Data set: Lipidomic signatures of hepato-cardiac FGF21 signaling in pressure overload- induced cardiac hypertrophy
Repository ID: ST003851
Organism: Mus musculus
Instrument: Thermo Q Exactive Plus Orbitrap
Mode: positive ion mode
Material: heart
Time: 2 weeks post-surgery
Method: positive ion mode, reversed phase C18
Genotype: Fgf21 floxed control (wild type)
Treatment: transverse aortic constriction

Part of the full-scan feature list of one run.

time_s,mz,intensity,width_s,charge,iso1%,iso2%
488,153.1383,2.0e5,71,-,-,-
488,828.5512,1.5e5,13,1,48,-
488,346.2216,1.1e5,29,-,-,-
488,486.3546,1.1e5,62,-,-,-
488,214.2274,1.1e5,29,-,-,-
488,390.2479,8.9e4,27,-,-,-
488,229.2270,8.2e4,47,-,-,-
488,660.5567,7.6e4,11,-,-,-
488,388.2111,6.7e4,14,-,-,-
488,158.1649,6.7e4,16,-,-,-
489,171.1852,1.1e6,50,-,-,-
489,764.5572,5.2e5,11,1,45,-
489,458.3753,2.7e5,7,1,24,28
489,460.2682,1.1e5,17,-,-,-
489,242.2836,1.1e5,69,-,-,-
489,352.2321,9.7e4,31,-,-,-
489,416.3727,8.8e4,28,-,-,-
489,887.6348,7.6e4,15,-,-,-
490,374.2530,1.0e5,25,-,-,-
490,302.1954,7.4e4,29,-,-,-
491,632.5245,4.7e5,8,-,-,-
491,788.5197,3.9e5,12,1,48,-
491,879.6208,1.0e5,9,1,53,-
491,625.5188,8.8e4,17,-,-,-
491,430.3883,7.2e4,29,-,-,-
491,390.2842,7.1e4,29,-,-,-
492,830.6384,2.8e5,8,1,47,-
492,826.5735,1.3e5,9,1,70,-
492,406.2793,1.0e5,28,-,-,-
492,320.2060,8.8e4,32,-,-,-
492,935.6842,8.1e4,9,-,-,-
493,655.5658,1.7e5,8,-,-,-
493,921.6679,1.4e5,8,1,53,-
493,853.6412,1.1e5,14,-,-,-
493,932.6214,1.1e5,8,1,62,-
493,863.6450,8.5e4,6,-,-,-
493,392.2635,7.2e4,29,-,-,-
494,184.0730,9.5e5,7,-,-,-
494,852.6573,3.3e5,6,1,45,-
494,798.5408,1.2e5,6,1,44,-
494,182.1649,8.3e4,31,-,-,-
494,889.5774,6.9e4,4,-,-,-
495,832.5639,1.1e5,4,-,-,-
495,222.1484,1.0e5,67,-,-,-
496,892.6532,1.2e6,8,1,54,21
496,629.5502,3.8e5,10,1,56,-
496,872.5541,3.2e5,4,-,-,-
496,746.5098,2.5e5,5,-,-,-
496,878.6371,2.3e5,5,-,-,-
496,906.6046,1.7e5,6,-,-,-
496,1490.0564,1.2e5,5,-,-,-
497,732.5564,5.0e5,4,1,41,-
497,779.6139,3.9e5,6,1,61,-
497,674.5114,3.4e5,5,-,-,-
497,390.3098,3.0e5,5,2,75,-
497,396.3312,1.8e5,20,-,-,-
497,566.2871,1.1e5,7,-,-,-
500,208.7706,1.0e6,6,-,-,-
500,583.5075,3.1e5,10,-,-,-
501,502.2917,2.6e5,7,-,-,-
502,209.0242,5.3e5,9,-,-,-
502,208.5222,4.2e5,12,-,-,-
503,833.8075,1.0e6,14,-,-,-
503,833.6040,1.0e6,10,-,-,-
503,833.9254,4.1e5,15,-,-,-
504,822.6037,5.7e5,10,-,-,-
506,195.1390,2.2e5,14,-,-,-
507,836.3902,4.2e5,15,-,-,-
507,814.5599,3.8e5,19,-,-,-
507,195.5448,3.5e5,11,-,-,-
508,208.7706,8.8e5,9,-,-,-
508,780.5907,4.5e5,15,-,-,-
508,226.1196,2.5e5,23,-,-,-
510,730.5397,2.8e5,11,-,-,-
510,195.6581,1.9e5,10,-,-,-
511,791.7778,5.2e5,10,-,-,-
511,1465.1664,4.7e5,10,1,86,58
511,195.7974,1.1e5,6,-,-,-
513,195.5466,6.4e5,9,-,-,-
513,790.7737,5.0e5,12,-,-,-
513,1458.0868,3.9e5,10,1,81,-
513,195.6602,2.8e5,11,-,-,-
513,696.5784,2.8e5,10,-,-,-
513,195.6845,2.7e5,7,-,-,-
513,609.5242,2.5e5,9,-,-,-
513,767.5753,2.2e5,22,-,-,-
513,195.8221,9.1e4,9,-,-,-
514,780.5529,1.6e6,11,1,57,-
514,789.7655,3.6e5,8,-,-,-
514,575.4198,2.3e5,13,-,-,-
514,150.1275,2.0e5,33,-,-,-
514,838.5518,1.9e5,12,-,-,-
514,183.7662,1.8e5,6,-,-,-
514,765.5238,1.7e5,27,-,-,-
514,817.5933,1.7e5,9,-,-,-
514,735.2175,1.6e5,8,-,-,-
516,169.1696,1.2e6,21,-,-,-
516,171.1852,7.3e5,11,-,-,-
516,792.6221,5.1e5,11,1,53,-
517,772.5234,2.8e5,17,1,60,-
